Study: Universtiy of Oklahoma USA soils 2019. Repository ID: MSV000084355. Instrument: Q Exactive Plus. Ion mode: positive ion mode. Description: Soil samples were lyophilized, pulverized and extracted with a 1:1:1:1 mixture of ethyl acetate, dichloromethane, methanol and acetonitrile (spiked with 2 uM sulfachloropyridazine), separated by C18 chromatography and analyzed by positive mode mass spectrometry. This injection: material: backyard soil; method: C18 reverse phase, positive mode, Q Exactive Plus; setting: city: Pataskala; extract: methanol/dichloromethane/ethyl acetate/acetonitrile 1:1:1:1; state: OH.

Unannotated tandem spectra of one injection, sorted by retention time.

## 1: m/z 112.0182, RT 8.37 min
89.0023|100
98.0076|66
112.0181|34
97.0100|7
88.0047|6
79.9973|6
70.0657|5
101.0111|2

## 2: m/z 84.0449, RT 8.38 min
84.0448|100
56.0502|20

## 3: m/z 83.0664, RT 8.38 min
56.0502|100
55.0550|20
67.0383|16

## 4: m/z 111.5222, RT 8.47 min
88.0046|100
89.0023|49
97.0098|47
98.0075|29
70.0657|7
100.0118|6
78.9994|3
106.0149|3
79.9972|2
57.9354|2

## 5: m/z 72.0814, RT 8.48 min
72.0814|100
55.0550|43
57.0581|14
69.9817|9
55.0185|2
56.0501|2
69.1513|1
63.1620|1
62.0278|1

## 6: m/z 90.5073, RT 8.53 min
72.0813|100
65.0391|4
66.0096|3

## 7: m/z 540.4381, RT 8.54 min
254.2110|100
88.0397|17
214.2167|9
56.8930|4
288.7696|4

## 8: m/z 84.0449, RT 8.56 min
84.0448|100
56.0502|21
57.0534|2
62.9939|1

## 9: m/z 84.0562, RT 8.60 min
84.0560|100
56.0502|62
57.0536|5

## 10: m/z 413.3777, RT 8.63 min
395.3684|100
413.3819|99
95.0859|61
69.0705|61
81.0704|59
159.1164|48
105.0702|39
145.1012|35
133.1014|34
93.0703|31
107.0859|30
109.1015|30
121.1013|26
147.1166|25
135.1169|24
55.0551|23
131.0854|23
119.0860|23
57.0706|21
85.1020|14
161.1325|13
91.0547|12
97.1016|12
79.0547|12
71.0861|11
255.2108|11
213.1639|11
173.1324|11

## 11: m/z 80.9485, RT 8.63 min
54.0345|100
80.9483|52
79.0547|37
74.9849|8
62.9760|8

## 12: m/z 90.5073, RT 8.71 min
72.0814|100
70.0657|4
72.0450|3

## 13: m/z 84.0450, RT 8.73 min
84.0449|100
56.0502|25
57.0535|10
67.0298|1

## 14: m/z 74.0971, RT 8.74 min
74.0970|100
56.0502|13
69.7217|3
57.0341|3
57.0706|3

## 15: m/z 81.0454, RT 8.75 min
54.0346|100
81.0452|80
79.0548|23
77.0776|6
68.9085|6

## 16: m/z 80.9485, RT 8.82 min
54.0346|100
80.9484|29
79.0549|21
67.0249|5

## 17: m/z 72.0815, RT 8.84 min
72.0813|100
55.0550|43
57.0580|12
55.0184|4
53.0392|2
56.0500|1

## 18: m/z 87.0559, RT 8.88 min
70.0658|100
87.0557|39
59.0611|23

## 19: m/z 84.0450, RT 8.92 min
84.0449|100
56.0502|28
57.0535|17
62.9943|1

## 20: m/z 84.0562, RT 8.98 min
84.0561|100
56.0502|54
57.0536|40

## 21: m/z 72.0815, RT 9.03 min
72.0814|100
55.0550|46
57.0580|12
55.0186|2
53.0394|1
56.0502|1

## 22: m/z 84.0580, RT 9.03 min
84.0561|100
56.0502|54
57.0536|44

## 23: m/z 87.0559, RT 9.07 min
70.0657|100
87.0556|28
59.0610|19
60.0449|4
59.9943|3

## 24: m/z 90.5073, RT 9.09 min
72.0814|100
70.0658|6
62.9569|5
72.0451|4

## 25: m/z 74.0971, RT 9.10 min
74.0970|100
56.0502|15
57.0707|2
57.0342|2

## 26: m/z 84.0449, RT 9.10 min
84.0449|100
57.0536|39
56.0502|33

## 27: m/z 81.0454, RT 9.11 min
54.0346|100
81.0452|84
79.0548|8

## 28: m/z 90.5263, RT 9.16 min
72.0813|100
69.9686|43
72.0449|6
65.0274|5

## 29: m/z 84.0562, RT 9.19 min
57.0535|100
84.0561|89
56.0502|71

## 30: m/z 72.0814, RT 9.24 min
72.0813|100
55.0550|33
57.0580|11
55.0185|3
56.0503|3
54.0344|1

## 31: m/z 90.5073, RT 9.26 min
72.0814|100
72.0449|19
70.0658|7

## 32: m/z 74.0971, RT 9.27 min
74.0970|100
56.0502|21
57.0343|3
57.0706|2

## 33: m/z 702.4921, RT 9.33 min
702.4895|100
449.2854|15
109.0503|8
431.2780|6
167.0559|2
249.2043|2
122.0577|2
136.0722|2
141.0402|2
663.2987|1
380.2410|1
449.3392|1
493.7855|1
436.0499|1
543.4839|1
97.0139|1

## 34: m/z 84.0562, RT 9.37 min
57.0535|100
56.0502|58
84.0562|52

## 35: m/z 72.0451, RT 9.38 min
55.0550|100
72.0450|40
57.0580|29
55.0186|6
56.0502|6
54.0346|2

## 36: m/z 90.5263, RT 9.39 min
72.0814|100
72.0450|7

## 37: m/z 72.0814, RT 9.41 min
72.0813|100
55.0550|39
57.0580|12
55.0186|3
56.0502|2
54.0345|2
53.0392|1

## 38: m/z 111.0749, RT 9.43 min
88.0047|100
97.0099|57
70.0657|24
111.0749|15
78.9993|6
69.8849|4
100.0138|3
70.0405|3
70.0293|3
68.0500|2
83.0609|2
69.0453|2
57.9355|2
106.0151|2
98.9615|2

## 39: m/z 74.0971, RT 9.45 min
74.0970|100
56.0502|25
57.0706|2
57.0342|2
58.0659|1

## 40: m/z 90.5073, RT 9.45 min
72.0813|100
72.0449|14
58.0295|7
59.0373|3

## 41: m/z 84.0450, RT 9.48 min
57.0535|100
84.0449|82
56.0502|55

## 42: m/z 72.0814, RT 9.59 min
72.0814|100
55.0550|35
57.0580|11
55.0186|3
56.0503|2
53.0393|1
54.0346|1

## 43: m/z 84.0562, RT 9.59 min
57.0536|100
56.0502|55
84.0562|50
57.0474|13
67.0296|3

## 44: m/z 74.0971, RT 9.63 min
74.0969|100
56.0502|37
57.0705|3
57.0342|2

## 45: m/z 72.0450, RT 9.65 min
55.0550|100
72.0449|60
57.0580|34
56.0502|8
55.0186|6
54.0346|6
53.0393|4
70.0657|3

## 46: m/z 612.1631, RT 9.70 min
299.0611|100
225.0426|90
355.0695|58
91.0578|43
223.0635|43
297.0821|25
285.0091|25
283.0298|23
73.0474|20
266.9986|16
227.0219|16
114.0734|14
281.0509|11
268.9785|10
371.1001|8
373.0801|6
322.0768|5

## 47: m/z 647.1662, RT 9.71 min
647.1646|100
177.0545|21
178.0580|8
145.0281|6
146.0318|6
179.0603|4
359.3523|4
409.1177|3
210.9029|3
226.9114|3

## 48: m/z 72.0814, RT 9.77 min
72.0813|100
55.0550|30
57.0580|12
55.0185|3
56.0502|2
70.0658|1
53.0393|1
54.0345|1

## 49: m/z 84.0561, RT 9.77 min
57.0536|100
84.0562|54
56.0502|50
67.0548|3

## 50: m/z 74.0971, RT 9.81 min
74.0970|100
56.0502|62
57.0343|4
57.0706|3

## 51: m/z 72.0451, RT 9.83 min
55.0550|100
72.0449|52
57.0580|37
55.0185|8
56.0502|7
54.0346|5
53.0393|5
70.0657|3
